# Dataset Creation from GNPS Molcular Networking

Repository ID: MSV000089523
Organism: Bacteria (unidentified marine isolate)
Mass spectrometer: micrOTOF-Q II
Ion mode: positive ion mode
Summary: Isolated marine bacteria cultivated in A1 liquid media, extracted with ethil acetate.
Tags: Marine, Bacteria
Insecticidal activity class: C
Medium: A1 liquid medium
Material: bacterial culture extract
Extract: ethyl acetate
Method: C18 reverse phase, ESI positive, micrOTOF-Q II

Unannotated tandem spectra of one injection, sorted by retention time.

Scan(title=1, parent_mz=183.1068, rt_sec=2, peaks={95.0436: 298, 97.0239: 472, 97.9824: 298, 99.0365: 333, 103.0490: 312, 106.0758: 215, 107.0412: 527, 108.0512: 812, 109.0970: 999, 113.0493: 437, 115.0338: 243, 121.0379: 257, 132.9873: 291, 168.0660: 278})

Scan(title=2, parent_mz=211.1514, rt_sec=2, peaks={91.0502: 117, 98.0575: 791, 99.0608: 149, 110.0699: 120, 114.0846: 688, 115.0538: 999, 116.0605: 188, 121.0677: 108, 138.0695: 135, 140.0399: 278, 142.0575: 158, 154.0666: 120, 155.1542: 287, 211.1536: 120})

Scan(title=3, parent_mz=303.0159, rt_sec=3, peaks={99.9876: 400, 100.9650: 999, 116.9725: 955, 260.1881: 799, 301.2647: 688})

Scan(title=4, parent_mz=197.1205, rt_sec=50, peaks={91.0496: 999, 97.0302: 647, 103.0423: 527, 107.0542: 751, 108.0552: 392, 109.0641: 440, 113.0496: 512, 115.0544: 424, 117.0645: 583, 121.0584: 591, 122.0669: 416, 123.1194: 623, 125.0563: 400, 168.0757: 536})

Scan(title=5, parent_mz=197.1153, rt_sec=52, peaks={95.0677: 257, 97.0281: 493, 98.0499: 383, 99.0407: 249, 100.0735: 383, 101.0564: 220, 105.0661: 999, 107.0577: 375, 111.0467: 302, 115.0444: 396, 120.0434: 228, 131.0889: 253, 167.0649: 367, 168.0772: 204})

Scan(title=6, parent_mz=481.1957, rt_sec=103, peaks={265.0112: 119, 270.1003: 125, 271.0653: 679, 287.0439: 999, 289.0217: 165, 303.0074: 142, 305.0451: 313, 312.0773: 203, 313.0885: 127, 315.0097: 130, 328.0639: 363, 367.0916: 137, 368.1787: 142, 421.1415: 198})

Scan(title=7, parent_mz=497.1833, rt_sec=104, peaks={98.0381: 80, 151.1788: 81, 170.0921: 85, 247.9651: 78, 287.0427: 999, 289.0476: 78, 303.0255: 120, 305.0512: 617, 326.0459: 111, 328.0655: 317, 329.1010: 86, 360.9751: 70, 378.9188: 161, 381.1148: 102})

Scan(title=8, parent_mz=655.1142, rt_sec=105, peaks={349.0561: 411, 351.0758: 198, 372.0719: 200, 373.0767: 192, 427.1280: 885, 428.1313: 214, 443.0575: 189, 445.1422: 280, 468.1528: 218, 541.1245: 916, 542.1248: 339, 543.1141: 291, 559.1349: 421, 655.1108: 999})

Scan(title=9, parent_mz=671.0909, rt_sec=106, peaks={309.0130: 113, 365.0379: 244, 388.0550: 177, 443.1038: 219, 459.0128: 141, 461.1049: 171, 484.1255: 164, 485.1176: 115, 557.0974: 999, 558.1005: 292, 559.1008: 195, 575.1038: 148, 598.1138: 114, 671.0989: 338})

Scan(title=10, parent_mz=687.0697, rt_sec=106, peaks={361.0123: 197, 363.0035: 216, 379.0196: 196, 381.0064: 321, 384.0278: 342, 404.0427: 139, 425.0496: 197, 427.0414: 292, 475.0039: 234, 498.0038: 145, 570.9942: 974, 573.0793: 294, 593.9976: 484, 687.0707: 999})

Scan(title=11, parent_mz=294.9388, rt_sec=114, peaks={90.9787: 367, 91.0502: 45, 95.0617: 209, 99.0525: 181, 109.0734: 999, 110.0741: 152, 113.0456: 45, 158.9681: 130, 160.0788: 327, 172.1075: 260, 227.0837: 113, 293.1623: 169})

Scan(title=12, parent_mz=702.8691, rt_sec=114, peaks={96.9070: 202, 288.9159: 206, 294.9360: 959, 310.9636: 197, 320.8931: 206, 356.9675: 188, 362.9242: 936, 390.9264: 202, 395.0137: 179, 410.9090: 175, 419.9822: 197, 430.9120: 999, 492.8732: 184, 533.9010: 184})

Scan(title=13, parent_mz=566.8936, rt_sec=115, peaks={100.9121: 364, 274.8622: 364, 292.9191: 385, 294.9230: 999, 300.1558: 448, 304.9423: 468, 307.1348: 385, 310.9063: 375, 313.1772: 448, 327.1369: 427, 334.8440: 427, 354.8906: 437, 430.9095: 468, 441.9516: 385})

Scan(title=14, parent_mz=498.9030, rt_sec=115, peaks={182.9297: 310, 232.8103: 248, 254.0627: 300, 289.1143: 239, 292.9052: 256, 314.0669: 318, 316.1155: 292, 332.9394: 557, 360.9622: 274, 362.8742: 292, 363.0468: 256, 365.1159: 999, 366.1150: 442, 435.0092: 310})

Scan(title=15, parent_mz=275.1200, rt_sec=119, peaks={96.0432: 535, 107.0740: 183, 108.0447: 999, 109.0434: 334, 110.0540: 653, 122.0648: 149, 124.0760: 123, 126.0504: 358, 127.0563: 102, 130.0591: 157, 140.0835: 189, 158.0583: 141, 257.1054: 237, 273.0976: 100})

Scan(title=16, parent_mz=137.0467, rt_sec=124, peaks={93.0581: 634, 94.0537: 808, 95.0604: 400, 96.0590: 712, 97.0340: 903, 97.1245: 217, 102.0512: 417, 107.0789: 313, 107.9759: 113, 110.0295: 999, 117.0817: 182, 120.0724: 521, 122.0621: 782, 123.0710: 495})

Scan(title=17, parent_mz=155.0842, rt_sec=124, peaks={82.0506: 352, 94.0629: 434, 96.0551: 352, 96.9892: 289, 98.0568: 999, 105.0622: 308, 108.0400: 346, 109.0658: 283, 115.0765: 283, 122.0858: 283, 128.0834: 314, 136.0803: 327, 138.0608: 276, 140.0533: 283})

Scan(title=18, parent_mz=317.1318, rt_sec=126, peaks={96.0740: 119, 107.0590: 131, 108.0466: 143, 110.0561: 140, 115.0508: 237, 117.0562: 151, 120.0425: 166, 122.0668: 406, 123.0750: 221, 130.0640: 999, 158.0615: 153, 159.0661: 160, 315.1479: 251, 317.1360: 443})

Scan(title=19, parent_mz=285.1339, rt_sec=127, peaks={93.0424: 84, 103.0529: 246, 109.0601: 77, 110.0714: 524, 111.0646: 71, 120.0783: 137, 122.0533: 93, 130.0650: 157, 138.0701: 80, 257.1417: 90, 265.0929: 93, 268.1033: 85, 283.1125: 95, 285.1360: 999})

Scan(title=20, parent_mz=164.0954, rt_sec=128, peaks={93.0248: 307, 94.0392: 467, 100.0749: 336, 105.0558: 602, 106.0519: 319, 107.0391: 598, 108.0540: 332, 109.0727: 450, 119.0599: 307, 120.0470: 958, 121.0523: 999, 122.0574: 450, 146.0770: 442, 164.0955: 549})

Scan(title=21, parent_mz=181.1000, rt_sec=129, peaks={95.0749: 314, 98.0315: 285, 99.0021: 297, 108.0699: 371, 109.0863: 582, 110.0542: 485, 111.0494: 303, 113.0331: 491, 121.0814: 445, 122.0641: 999, 123.0677: 497, 125.0669: 388, 137.0894: 314, 140.0515: 325})

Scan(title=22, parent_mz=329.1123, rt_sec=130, peaks={96.0564: 290, 97.0618: 363, 105.0338: 349, 108.0560: 341, 110.0692: 999, 122.0681: 962, 123.0802: 837, 136.0744: 283, 137.0418: 290, 139.0934: 286, 164.0843: 272, 296.1107: 407, 311.1512: 363, 327.1406: 327})

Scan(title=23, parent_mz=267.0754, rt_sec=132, peaks={95.0544: 363, 102.0849: 451, 103.0497: 540, 107.0484: 999, 108.0528: 781, 110.0315: 741, 111.0422: 338, 119.0676: 435, 121.1114: 459, 122.0668: 354, 123.0793: 822, 128.0542: 338, 137.0428: 572, 265.1188: 935})

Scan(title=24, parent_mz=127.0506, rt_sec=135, peaks={108.0415: 999, 110.0230: 419})

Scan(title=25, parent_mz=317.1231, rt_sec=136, peaks={105.0405: 253, 108.0750: 163, 110.0554: 170, 112.9614: 173, 117.0591: 305, 118.0676: 216, 121.0487: 173, 130.0568: 999, 131.0711: 157, 158.0623: 947, 159.0579: 157, 160.0762: 170, 269.0978: 154, 299.0869: 256})

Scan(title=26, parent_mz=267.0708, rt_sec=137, peaks={91.0516: 392, 92.0457: 470, 98.0480: 519, 107.0495: 852, 108.0439: 999, 110.0378: 627, 111.0437: 382, 113.0655: 490, 126.0475: 920, 126.9905: 401, 137.0466: 970, 146.0883: 362, 153.0319: 382, 158.0802: 519})

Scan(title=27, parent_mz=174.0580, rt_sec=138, peaks={95.0195: 247, 96.0397: 311, 97.0386: 210, 102.0422: 618, 103.0518: 746, 109.0499: 269, 111.0501: 269, 118.0609: 183, 126.0358: 172, 128.0550: 344, 129.0598: 188, 130.0631: 999, 146.0599: 494, 174.0608: 204})

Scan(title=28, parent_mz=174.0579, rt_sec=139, peaks={93.0588: 113, 96.0392: 300, 101.0388: 137, 102.0428: 542, 103.0487: 999, 109.0853: 144, 112.0110: 180, 128.0507: 203, 129.0475: 105, 130.0573: 601, 131.0594: 168, 144.0358: 152, 158.1006: 121, 174.0580: 125})

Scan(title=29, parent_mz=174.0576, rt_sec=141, peaks={91.0480: 307, 94.0691: 254, 97.0415: 292, 102.0496: 999, 103.0553: 722, 104.0516: 707, 112.0728: 346, 114.0306: 192, 119.0561: 377, 128.0475: 307, 129.0385: 745, 130.0878: 507, 146.0699: 638, 158.0880: 346})

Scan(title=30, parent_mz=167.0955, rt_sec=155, peaks={95.0556: 380, 107.0529: 485, 110.0684: 495, 121.0795: 86, 122.0675: 676, 126.0938: 200, 134.9637: 86, 137.1004: 276, 139.0903: 999})

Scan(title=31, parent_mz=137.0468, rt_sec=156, peaks={93.0494: 578, 94.0505: 614, 97.0352: 982, 110.0619: 912, 119.0609: 999, 120.0405: 789})

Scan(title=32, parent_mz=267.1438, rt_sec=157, peaks={91.0489: 64, 106.0624: 59, 108.0454: 64, 109.0549: 48, 110.0540: 56, 119.0352: 75, 121.0793: 62, 122.0676: 218, 123.0756: 288, 124.0817: 45, 136.0608: 155, 137.0423: 132, 153.0350: 68, 267.1460: 999})

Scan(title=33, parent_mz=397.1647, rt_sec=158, peaks={95.0532: 441, 110.0615: 702, 123.0578: 275, 141.0658: 279, 141.1125: 222, 254.1144: 434, 261.0895: 943, 262.1024: 413, 263.0812: 229, 264.0973: 222, 379.1663: 999, 380.1560: 215, 381.1816: 314, 395.1703: 247})

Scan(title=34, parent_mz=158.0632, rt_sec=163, peaks={95.9952: 165, 100.0206: 196, 100.0830: 215, 101.0100: 300, 102.0480: 668, 103.0465: 533, 115.0490: 92, 117.0580: 245, 127.0462: 300, 129.0968: 178, 130.0681: 999, 133.0523: 319, 133.9230: 31, 158.0634: 251})

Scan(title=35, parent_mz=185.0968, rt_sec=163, peaks={91.0490: 548, 94.0621: 999, 95.0729: 473, 98.0580: 398, 100.0739: 559, 106.0523: 505, 107.0474: 440, 110.0884: 462, 111.0845: 483, 115.0353: 516, 117.0568: 698, 119.0610: 752, 137.0562: 430, 168.0776: 408})

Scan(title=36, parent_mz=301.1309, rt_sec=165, peaks={93.0405: 31, 98.0665: 47, 107.0736: 48, 110.0714: 350, 111.0686: 27, 118.0603: 44, 136.0703: 116, 149.9818: 27, 159.0671: 28, 253.9947: 29, 273.1293: 149, 274.1609: 31, 285.1404: 83, 301.1302: 999})

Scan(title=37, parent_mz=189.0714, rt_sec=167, peaks={89.0385: 150, 90.0399: 159, 91.0472: 487, 92.0510: 153, 102.0490: 231, 103.0532: 153, 105.0649: 144, 116.0606: 156, 117.0577: 509, 118.0624: 328, 130.0637: 999, 133.0781: 219, 144.0532: 203, 146.0655: 206})

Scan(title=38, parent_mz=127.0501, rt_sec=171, peaks={108.6570: 165, 108.7501: 118, 110.0256: 999})

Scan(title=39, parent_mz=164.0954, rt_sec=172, peaks={92.0167: 315, 93.0376: 383, 94.0313: 330, 104.0530: 436, 105.0560: 390, 106.0592: 999, 108.0457: 563, 119.0408: 586, 121.0471: 826, 131.0564: 428, 147.0942: 315, 148.0538: 398, 149.0646: 443, 164.0972: 691})

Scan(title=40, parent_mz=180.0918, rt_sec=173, peaks={94.0611: 367, 95.0534: 459, 96.0374: 428, 104.0596: 469, 105.0452: 449, 108.0924: 530, 110.0394: 367, 112.0384: 398, 117.0564: 999, 119.0517: 724, 120.0406: 408, 122.0593: 428, 124.0667: 316, 125.0670: 357})

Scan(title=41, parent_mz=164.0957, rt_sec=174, peaks={82.0365: 242, 93.0249: 479, 94.0337: 999, 95.0356: 313, 104.0420: 368, 107.0324: 631, 108.0391: 313, 119.0268: 519, 120.0441: 459, 121.0498: 429, 122.0575: 353, 148.0974: 313, 149.0672: 217, 164.0975: 833})

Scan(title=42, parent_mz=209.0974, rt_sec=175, peaks={93.0503: 236, 94.0616: 999, 104.0484: 476, 105.0409: 185, 106.0691: 277, 107.0386: 157, 110.0493: 142, 114.0919: 205, 115.0493: 554, 119.0466: 275, 122.0563: 545, 125.0630: 155, 137.0506: 168, 150.0573: 552})

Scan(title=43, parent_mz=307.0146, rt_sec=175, peaks={103.0514: 163, 104.0495: 68, 107.0697: 87, 110.0698: 57, 127.0841: 148, 128.0470: 160, 130.0638: 999, 146.0608: 349, 155.0839: 447, 164.0820: 108, 174.0618: 183, 262.0917: 94, 288.0988: 83, 289.0978: 80})

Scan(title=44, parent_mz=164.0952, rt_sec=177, peaks={93.0279: 379, 94.0349: 937, 96.0483: 227, 104.0468: 177, 107.0345: 160, 108.0486: 192, 109.0443: 91, 119.0327: 471, 120.0421: 836, 121.0499: 999, 122.0569: 248, 124.0569: 106, 125.0741: 94, 164.0958: 641})

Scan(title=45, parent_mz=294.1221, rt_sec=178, peaks={92.0481: 103, 104.0536: 66, 105.0282: 78, 106.0560: 104, 107.0646: 73, 108.0459: 80, 121.0492: 193, 122.0614: 191, 134.0668: 117, 260.0660: 121, 264.1620: 121, 277.0928: 104, 278.0862: 83, 294.1201: 999})

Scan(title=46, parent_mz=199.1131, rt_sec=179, peaks={94.0621: 542, 98.0576: 190, 100.0760: 178, 103.0484: 283, 105.0598: 321, 106.0627: 310, 108.0727: 209, 123.0797: 186, 125.0705: 999, 126.0613: 228, 130.0566: 197, 136.0382: 186, 153.0776: 221, 167.0753: 186})

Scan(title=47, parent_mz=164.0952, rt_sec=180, peaks={93.0252: 191, 94.0364: 541, 96.0500: 129, 105.0283: 199, 107.0315: 223, 108.0444: 660, 119.0346: 438, 120.0416: 754, 121.0495: 999, 122.0575: 517, 123.0579: 222, 149.0716: 207, 152.0263: 121, 164.0947: 754})

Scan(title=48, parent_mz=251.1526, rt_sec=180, peaks={93.0408: 58, 102.0433: 25, 103.0484: 50, 109.0397: 230, 110.0250: 667, 120.0527: 23, 121.0483: 29, 127.0498: 999, 130.0638: 46, 146.0627: 30, 251.1508: 50})

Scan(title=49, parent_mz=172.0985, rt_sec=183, peaks={90.0411: 28, 91.0487: 122, 101.0342: 79, 102.0441: 999, 103.0502: 779, 104.0490: 85, 117.0545: 185, 118.0622: 48, 119.0493: 43, 128.0488: 526, 129.0514: 294, 130.0640: 996, 133.0535: 38, 146.0604: 612})

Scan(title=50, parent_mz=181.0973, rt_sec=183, peaks={91.0480: 384, 99.0406: 265, 103.0386: 265, 104.0629: 251, 106.0570: 300, 109.1032: 999, 110.0540: 719, 112.9925: 307, 119.0478: 126, 122.0634: 363, 135.0360: 280, 137.1154: 230, 151.0223: 398, 153.0435: 238})

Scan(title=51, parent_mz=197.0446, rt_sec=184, peaks={91.0519: 458, 92.0485: 259, 95.0404: 310, 95.9966: 350, 97.0220: 680, 105.0482: 326, 106.0616: 207, 107.0561: 999, 111.0603: 215, 113.0542: 247, 115.0536: 374, 119.0504: 235, 122.0120: 247, 151.0332: 350})

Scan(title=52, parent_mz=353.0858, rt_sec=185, peaks={106.0604: 677, 107.0699: 628, 121.0396: 757, 124.0391: 661, 130.0454: 822, 131.0668: 790, 307.0201: 822, 308.1053: 757, 320.1205: 806, 322.0835: 644, 329.0796: 725, 329.3150: 661, 334.1237: 806, 335.1187: 999})

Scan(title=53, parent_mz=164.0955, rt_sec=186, peaks={93.0327: 277, 94.0366: 293, 95.0492: 107, 96.0514: 116, 105.0310: 92, 107.0370: 240, 108.0436: 387, 119.0345: 344, 120.0415: 634, 121.0505: 839, 122.0538: 381, 123.0643: 131, 152.0332: 83, 164.0939: 999})

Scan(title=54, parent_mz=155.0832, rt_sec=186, peaks={94.0583: 439, 97.9655: 113, 98.0433: 241, 99.0870: 971, 107.0621: 319, 125.0403: 85, 126.9694: 64, 127.0151: 78, 127.0838: 999, 155.0846: 758})

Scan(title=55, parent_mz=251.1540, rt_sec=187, peaks={93.0417: 190, 95.0598: 63, 109.0513: 22, 110.0703: 999, 111.0681: 94, 120.0549: 39, 122.0674: 27, 124.0498: 27, 127.0477: 128, 164.0938: 28, 166.0644: 26, 251.1502: 204})

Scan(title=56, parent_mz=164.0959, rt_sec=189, peaks={93.0286: 233, 94.0361: 460, 106.0357: 80, 107.0380: 157, 108.0440: 298, 119.0350: 247, 120.0427: 805, 121.0499: 999, 122.0564: 309, 123.0629: 119, 148.0670: 81, 149.0682: 147, 152.0353: 96, 164.0934: 949})

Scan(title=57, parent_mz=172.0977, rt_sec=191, peaks={83.9826: 152, 89.0356: 188, 100.0680: 83, 102.0445: 999, 103.0492: 564, 117.0526: 100, 124.0040: 80, 126.0339: 136, 127.0358: 116, 128.0358: 83, 128.0860: 75, 129.0528: 205, 130.0624: 360, 146.0579: 564})

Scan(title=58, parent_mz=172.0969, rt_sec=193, peaks={95.0248: 147, 100.0737: 495, 100.9590: 83, 102.0424: 999, 103.0401: 259, 112.0185: 182, 113.0275: 86, 115.0496: 45, 117.0550: 160, 124.1066: 112, 128.0451: 517, 130.0635: 587, 131.0030: 51, 146.0609: 259})

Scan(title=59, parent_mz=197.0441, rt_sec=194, peaks={92.0409: 243, 94.0647: 203, 96.0005: 234, 97.0110: 999, 105.0668: 448, 107.0549: 491, 109.0646: 414, 110.0063: 400, 119.0780: 240, 123.1204: 280, 125.0678: 382, 150.0241: 480, 151.0474: 205, 153.0972: 234})

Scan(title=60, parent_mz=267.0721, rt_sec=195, peaks={91.0562: 999, 96.0543: 782, 99.0346: 434, 106.0586: 977, 107.0918: 456, 110.0255: 673, 120.0382: 717, 130.9643: 782, 136.0553: 912, 149.0122: 196, 154.0676: 196, 264.9402: 174})
